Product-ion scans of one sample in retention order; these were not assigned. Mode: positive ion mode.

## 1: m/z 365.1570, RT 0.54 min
-----
[365.157, 999]
[363.162, 193]
[305.154, 31]
[321.124, 22]
[166.085, 11]
[302.964, 11]
[254.175, 9]
[337.212, 9]
[177.043, 9]
[219.958, 9]
[138.054, 9]
[290.186, 9]
[186.977, 8]
[185.126, 8]
[114.094, 8]
[229.156, 8]
[136.084, 7]
[204.075, 7]
[285.193, 7]
[308.959, 7]
[166.064, 7]
[156.043, 7]
[161.923, 7]
[363.282, 7]
[124.113, 7]
[206.933, 7]
[251.067, 7]
[283.173, 7]
[293.994, 7]
[295.111, 7]
[307.155, 7]
[319.112, 7]
[145.965, 6]
[167.040, 6]
[265.062, 6]
[293.136, 6]
-----

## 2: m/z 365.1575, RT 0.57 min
-----
[365.157, 999]
[363.161, 134]
[156.040, 10]
[306.159, 10]
[233.068, 9]
[363.215, 7]
[346.142, 6]
[208.139, 5]
[329.100, 5]
[89.055, 5]
-----

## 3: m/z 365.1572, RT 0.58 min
-----
[365.158, 999]
[363.162, 139]
[305.158, 16]
[321.118, 8]
-----

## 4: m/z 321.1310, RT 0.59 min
-----
[321.131, 999]
[319.134, 773]
[261.129, 57]
[319.216, 32]
[173.123, 31]
[116.966, 29]
[145.996, 29]
[275.115, 27]
[247.959, 26]
[129.050, 25]
[136.079, 25]
[149.123, 25]
[277.066, 25]
-----

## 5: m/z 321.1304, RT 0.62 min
-----
[321.132, 999]
[319.134, 720]
[261.133, 72]
[262.148, 57]
[319.086, 53]
[159.125, 41]
[159.969, 36]
[275.927, 35]
[120.083, 35]
[139.122, 35]
[260.201, 34]
[100.111, 33]
[207.055, 33]
[186.857, 29]
[158.131, 28]
[203.058, 27]
[136.041, 26]
[276.959, 26]
[254.979, 24]
[146.972, 23]
[126.089, 22]
[206.941, 22]
[304.145, 22]
-----

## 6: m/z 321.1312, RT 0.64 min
-----
[321.132, 999]
[319.139, 752]
[319.088, 70]
[249.108, 50]
[166.053, 37]
[284.115, 34]
[304.141, 33]
[98.059, 31]
[173.131, 31]
[190.024, 31]
[122.914, 30]
[201.012, 30]
[186.969, 29]
[261.130, 29]
[148.050, 28]
[192.950, 28]
[195.074, 28]
[276.172, 28]
[318.743, 28]
[81.067, 26]
[184.073, 26]
[210.062, 26]
[243.060, 26]
[275.104, 26]
[291.080, 26]
[294.098, 26]
[203.937, 25]
[211.149, 25]
[230.049, 24]
[82.029, 23]
[179.042, 23]
[249.042, 23]
-----

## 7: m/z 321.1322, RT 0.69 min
-----
[321.132, 999]
[319.137, 940]
[303.143, 53]
[216.039, 44]
[172.053, 42]
[257.078, 40]
[158.083, 37]
[229.037, 35]
[247.150, 34]
[251.046, 34]
[97.100, 32]
[146.971, 32]
[136.076, 29]
[161.073, 28]
[314.947, 28]
-----

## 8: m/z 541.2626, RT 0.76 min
-----
[541.262, 999]
[539.267, 196]
[539.187, 36]
[481.265, 31]
[423.225, 29]
[510.205, 27]
[89.058, 26]
[339.986, 25]
[170.086, 24]
[311.158, 23]
[137.044, 22]
[424.088, 22]
[289.032, 20]
[437.256, 20]
[247.889, 19]
[224.072, 19]
[299.104, 19]
[335.188, 19]
[339.013, 19]
[452.216, 19]
[241.041, 18]
[371.220, 18]
[539.124, 18]
[403.044, 18]
[377.001, 17]
[425.153, 17]
[427.121, 17]
[238.003, 16]
[419.219, 16]
[189.037, 16]
[495.333, 16]
[239.082, 15]
[294.086, 15]
[341.233, 15]
[415.964, 14]
[314.099, 14]
-----

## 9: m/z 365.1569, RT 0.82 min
-----
[365.156, 999]
[363.162, 722]
[337.209, 120]
[128.109, 61]
[154.048, 61]
[283.128, 59]
[189.048, 56]
[203.936, 54]
[181.033, 53]
[323.159, 53]
[235.016, 52]
[278.089, 52]
[339.222, 52]
[340.239, 52]
[112.038, 49]
[321.114, 47]
[171.113, 46]
[230.134, 46]
[231.076, 46]
[300.124, 45]
[271.123, 43]
[194.011, 42]
[201.034, 38]
[225.026, 38]
[118.993, 36]
[249.016, 36]
[151.040, 35]
[232.884, 35]
[289.072, 35]
[313.878, 32]
[329.046, 32]
[359.231, 32]
[223.127, 31]
[244.124, 29]
[251.077, 29]
[319.200, 28]
-----

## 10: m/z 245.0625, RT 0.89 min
-----
[245.063, 999]
[173.132, 141]
[212.050, 132]
[187.103, 126]
[234.949, 123]
[198.110, 111]
[97.102, 108]
[114.090, 108]
[208.981, 99]
[217.118, 99]
[102.087, 96]
[112.975, 93]
[101.064, 90]
[102.967, 81]
[152.016, 78]
[133.107, 75]
[240.107, 75]
[142.157, 48]
-----

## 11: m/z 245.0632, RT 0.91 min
-----
[245.060, 999]
[156.079, 110]
[151.009, 101]
[211.047, 92]
[115.083, 83]
[147.036, 72]
[173.130, 72]
[134.941, 60]
[180.174, 60]
[219.019, 54]
[194.996, 49]
[204.919, 43]
[221.070, 27]
-----

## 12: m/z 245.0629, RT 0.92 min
-----
[245.063, 999]
[124.040, 134]
[200.090, 127]
[179.056, 121]
[144.004, 118]
[180.177, 118]
[229.992, 111]
[233.076, 105]
[112.111, 99]
[157.982, 99]
[149.133, 95]
[185.042, 89]
[182.116, 86]
[184.071, 86]
[227.097, 83]
[191.089, 76]
[113.942, 57]
[218.010, 54]
-----

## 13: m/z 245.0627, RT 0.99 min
-----
[245.063, 999]
[97.969, 213]
[243.301, 129]
[131.094, 123]
[152.018, 107]
[174.980, 107]
[130.047, 104]
[209.088, 104]
[132.099, 101]
[240.004, 98]
[145.090, 95]
[182.109, 90]
[200.141, 90]
[148.073, 87]
[115.999, 84]
[123.075, 84]
[113.959, 79]
[154.939, 79]
[193.035, 76]
[173.083, 73]
[226.185, 70]
[117.063, 67]
[190.984, 65]
[195.039, 59]
[164.905, 53]
[186.071, 45]
[221.036, 42]
-----

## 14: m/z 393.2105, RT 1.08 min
-----
[393.210, 999]
[347.184, 143]
[149.026, 136]
[203.010, 87]
[152.998, 77]
[167.035, 64]
[203.037, 59]
[108.962, 55]
[365.200, 53]
[213.002, 52]
[317.027, 51]
[380.975, 51]
[309.313, 49]
[158.960, 48]
[277.079, 48]
[239.136, 47]
[311.876, 44]
[225.064, 43]
[156.952, 39]
[391.189, 39]
[119.016, 37]
[354.080, 37]
[221.977, 36]
[309.178, 35]
[334.854, 35]
[244.086, 33]
[327.184, 33]
[275.123, 32]
[312.182, 32]
[347.869, 32]
[297.031, 31]
[340.125, 29]
[353.995, 27]
[236.001, 24]
[274.958, 24]
[306.091, 23]
-----

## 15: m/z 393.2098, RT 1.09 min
-----
[393.207, 999]
[149.020, 147]
[190.970, 86]
[343.225, 60]
[133.974, 47]
[351.043, 47]
[389.251, 42]
[167.035, 41]
[361.993, 40]
[227.205, 38]
[165.038, 37]
[145.049, 36]
[311.016, 34]
[331.178, 34]
[368.049, 34]
[199.171, 33]
[237.079, 33]
[266.099, 32]
[139.999, 31]
[272.832, 31]
[342.710, 31]
[391.293, 30]
[228.199, 29]
[365.103, 29]
[188.021, 28]
[285.115, 28]
[322.874, 28]
[304.050, 27]
[325.007, 27]
[391.126, 27]
[193.000, 25]
[325.203, 24]
[347.189, 23]
[307.135, 22]
[361.213, 22]
[169.028, 20]
-----

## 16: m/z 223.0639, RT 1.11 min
-----
[223.067, 999]
[152.010, 416]
[191.004, 362]
[203.058, 354]
[113.965, 345]
[159.968, 327]
[178.818, 318]
[99.116, 283]
[177.102, 283]
[121.097, 274]
[165.054, 274]
[123.092, 256]
[204.065, 256]
[97.970, 230]
[117.054, 221]
[94.063, 177]
-----

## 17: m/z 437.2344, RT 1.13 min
-----
[437.240, 999]
[364.445, 145]
[319.992, 130]
[337.210, 115]
[366.981, 105]
[175.027, 102]
[431.279, 95]
[168.030, 92]
[181.042, 92]
[230.050, 92]
[275.984, 87]
[290.168, 87]
[300.939, 87]
[355.179, 85]
[257.095, 82]
[97.097, 80]
[338.224, 80]
[207.051, 70]
[340.417, 70]
[126.982, 67]
[153.017, 62]
[210.899, 62]
[259.076, 62]
[305.878, 62]
[393.219, 62]
[431.317, 60]
[204.034, 57]
[177.163, 52]
[319.104, 50]
[412.036, 50]
[412.910, 50]
[154.909, 42]
-----

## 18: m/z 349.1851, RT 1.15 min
-----
[349.182, 999]
[174.992, 90]
[140.073, 85]
[189.046, 81]
[214.997, 73]
[269.149, 73]
[116.987, 71]
[238.939, 71]
[198.097, 63]
[148.989, 61]
[189.066, 61]
[287.099, 61]
[126.088, 57]
[87.040, 55]
[107.050, 55]
[218.095, 49]
[301.021, 49]
[264.004, 47]
[302.083, 47]
[227.195, 45]
[347.185, 45]
[113.034, 43]
[228.199, 43]
[201.041, 39]
-----

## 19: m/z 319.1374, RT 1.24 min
-----
[319.135, 999]
[317.174, 220]
[110.967, 149]
[81.074, 146]
[304.095, 142]
[250.953, 128]
[188.067, 121]
[258.090, 121]
[114.068, 114]
[170.165, 114]
[202.855, 114]
[227.011, 114]
[317.298, 110]
[271.122, 107]
[287.041, 107]
[205.015, 100]
[155.042, 96]
[177.017, 96]
[215.092, 92]
[273.983, 92]
[171.138, 89]
[199.067, 89]
[223.269, 89]
[171.154, 85]
[315.024, 85]
[260.148, 82]
[301.147, 82]
[216.039, 64]
[295.896, 60]
[253.071, 50]
[253.306, 50]
[273.148, 50]
-----

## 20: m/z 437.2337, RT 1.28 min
-----
[437.234, 999]
[379.200, 115]
[321.120, 108]
[261.912, 76]
[221.084, 67]
[350.186, 65]
[343.093, 61]
[404.058, 61]
[347.206, 59]
[185.121, 57]
[219.019, 57]
[304.892, 57]
[253.975, 54]
[233.038, 53]
[255.941, 53]
[426.117, 51]
[288.259, 46]
[330.186, 46]
[394.181, 46]
[292.759, 45]
[395.221, 45]
[175.106, 38]
[333.149, 38]
[353.011, 38]
[418.168, 38]
[191.053, 37]
[417.256, 37]
[130.931, 35]
[435.346, 35]
[323.198, 33]
[421.214, 33]
[307.956, 30]
[320.790, 30]
[332.235, 30]
[397.952, 30]
[182.073, 29]
-----

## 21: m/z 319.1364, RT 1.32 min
-----
[319.136, 999]
[261.131, 219]
[151.068, 185]
[154.123, 185]
[220.035, 185]
[185.131, 176]
[259.020, 166]
[302.173, 166]
[317.103, 162]
[137.130, 157]
[264.031, 157]
[169.034, 143]
[182.090, 143]
[187.069, 143]
[159.076, 138]
[317.240, 138]
[163.143, 133]
[208.058, 128]
[263.769, 128]
[155.962, 124]
[246.117, 124]
[255.229, 124]
[215.136, 119]
[144.081, 105]
[221.127, 100]
[123.011, 95]
[316.979, 90]
[256.045, 86]
-----

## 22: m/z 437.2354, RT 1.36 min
-----
[437.237, 999]
[331.217, 93]
[161.004, 88]
[305.134, 69]
[321.241, 63]
[136.068, 61]
[314.938, 61]
[255.064, 59]
[313.085, 59]
[184.917, 58]
[391.064, 58]
[435.132, 58]
[234.117, 54]
[321.114, 54]
[341.172, 54]
[112.918, 52]
[416.236, 52]
[359.255, 51]
[189.077, 49]
[144.076, 47]
[258.099, 47]
[266.897, 46]
[205.022, 44]
[319.184, 44]
[391.167, 44]
[412.271, 44]
[235.135, 42]
[155.015, 41]
[198.040, 39]
[353.192, 39]
[300.879, 36]
[368.253, 36]
[417.193, 36]
[403.814, 34]
[268.130, 27]
[277.069, 25]
-----

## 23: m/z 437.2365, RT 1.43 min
-----
[437.234, 999]
[339.218, 122]
[263.109, 81]
[239.997, 71]
[241.153, 69]
[131.984, 68]
[361.237, 68]
[133.105, 66]
[302.958, 61]
[403.219, 61]
[251.968, 59]
[174.906, 58]
[341.010, 54]
[212.933, 51]
[173.010, 46]
[391.196, 46]
[264.993, 45]
[322.117, 45]
[152.949, 43]
[363.276, 43]
[377.251, 43]
[335.151, 41]
[392.179, 40]
[417.166, 40]
[151.993, 38]
[250.172, 38]
[159.020, 36]
[280.034, 36]
[417.016, 36]
[323.072, 33]
[339.059, 31]
[205.020, 30]
[329.176, 30]
[377.304, 30]
-----

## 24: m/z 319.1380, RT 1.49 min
-----
[319.138, 999]
[159.084, 219]
[261.133, 219]
[145.045, 186]
[116.067, 168]
[206.941, 160]
[279.131, 157]
[285.142, 135]
[255.230, 128]
[234.070, 124]
[118.064, 120]
[272.883, 120]
[254.905, 106]
[227.198, 102]
[145.124, 98]
[243.130, 98]
[174.071, 95]
[188.074, 91]
[272.037, 87]
[81.033, 84]
[244.842, 77]
[293.015, 73]
[257.824, 69]
[317.273, 69]
[253.017, 66]
[280.139, 66]
-----

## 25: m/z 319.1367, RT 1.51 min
-----
[319.135, 999]
[248.121, 134]
[241.039, 112]
[137.059, 107]
[98.057, 99]
[175.028, 91]
[238.007, 91]
[270.886, 91]
[314.054, 91]
[85.065, 88]
[175.050, 88]
[181.079, 78]
[171.136, 72]
[300.160, 72]
[85.027, 70]
[261.137, 70]
[125.096, 67]
[177.020, 67]
[306.126, 67]
[317.114, 67]
[289.119, 64]
[227.037, 59]
[231.091, 59]
[118.945, 51]
-----

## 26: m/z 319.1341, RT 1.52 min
-----
[319.139, 999]
[161.091, 163]
[171.041, 121]
[146.098, 118]
[285.129, 118]
[295.196, 118]
[212.217, 115]
[200.106, 112]
[150.877, 106]
[159.081, 106]
[251.981, 106]
[211.050, 94]
[295.835, 94]
[303.135, 85]
[299.165, 78]
[216.127, 75]
[179.144, 69]
[276.999, 69]
[317.137, 63]
[192.047, 48]
[259.052, 45]
[84.078, 42]
[193.086, 42]
[206.086, 42]
[317.211, 33]
-----

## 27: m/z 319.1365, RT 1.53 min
-----
[319.134, 999]
[165.045, 177]
[167.090, 162]
[147.094, 159]
[127.049, 155]
[172.951, 144]
[122.083, 140]
[239.026, 136]
[244.080, 136]
[289.903, 133]
[100.048, 118]
[143.116, 118]
[267.887, 114]
[187.947, 111]
[261.134, 111]
[310.947, 111]
[204.003, 107]
[301.027, 107]
[188.073, 96]
[317.168, 88]
[119.047, 85]
[159.071, 85]
[234.013, 81]
[141.061, 77]
[296.199, 74]
[317.138, 74]
[146.060, 66]
[231.053, 63]
[291.063, 63]
-----

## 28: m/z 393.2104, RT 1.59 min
-----
[393.208, 999]
[149.023, 73]
[347.189, 42]
[365.192, 37]
[258.170, 30]
[364.204, 30]
[219.068, 29]
[250.993, 29]
[347.252, 28]
[165.056, 25]
[207.059, 24]
[167.070, 24]
[203.038, 24]
[113.133, 22]
[185.010, 22]
[244.993, 22]
[389.252, 21]
[308.104, 21]
[145.015, 20]
[361.260, 20]
[277.100, 19]
[304.990, 19]
[227.198, 19]
[378.229, 19]
[243.953, 18]
[325.062, 18]
[329.178, 18]
[97.101, 16]
[191.040, 16]
[374.211, 16]
[225.040, 16]
[366.209, 16]
[279.092, 15]
[330.202, 15]
[374.142, 15]
[150.014, 15]
-----

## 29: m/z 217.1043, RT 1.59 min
-----
[217.105, 999]
[144.086, 208]
[179.063, 175]
[84.958, 137]
[175.972, 134]
[175.032, 82]
-----

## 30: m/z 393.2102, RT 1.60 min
-----
[393.209, 999]
[149.023, 79]
[329.175, 51]
[345.203, 41]
[89.050, 32]
[184.123, 32]
[347.978, 32]
[332.842, 28]
[347.207, 28]
[331.019, 27]
[229.063, 27]
[350.899, 27]
[362.912, 27]
[277.086, 26]
[262.144, 25]
[347.178, 24]
[283.101, 23]
[321.868, 23]
[391.232, 23]
[114.067, 22]
[374.157, 22]
[348.153, 22]
[251.086, 21]
[185.997, 20]
[391.256, 20]
[316.845, 20]
[211.039, 19]
[329.209, 18]
[276.062, 17]
[370.210, 17]
[185.043, 16]
[299.133, 16]
[325.142, 16]
[220.149, 15]
[361.137, 15]
[335.185, 15]
-----

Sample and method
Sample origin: Homo sapiens
Instrument: maXis
Study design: Fecal swab extracts from American Gut participants were profiled by untargeted LC-MS/MS. The design compares people who eat more than 30 types of plants per week with those who eat fewer than 10.
Material: feces (swab extract)
Extract: 90% ethanol-water
Title: AMG Veg 500 09222016
Tags: fecal, American Gut, plant eaters
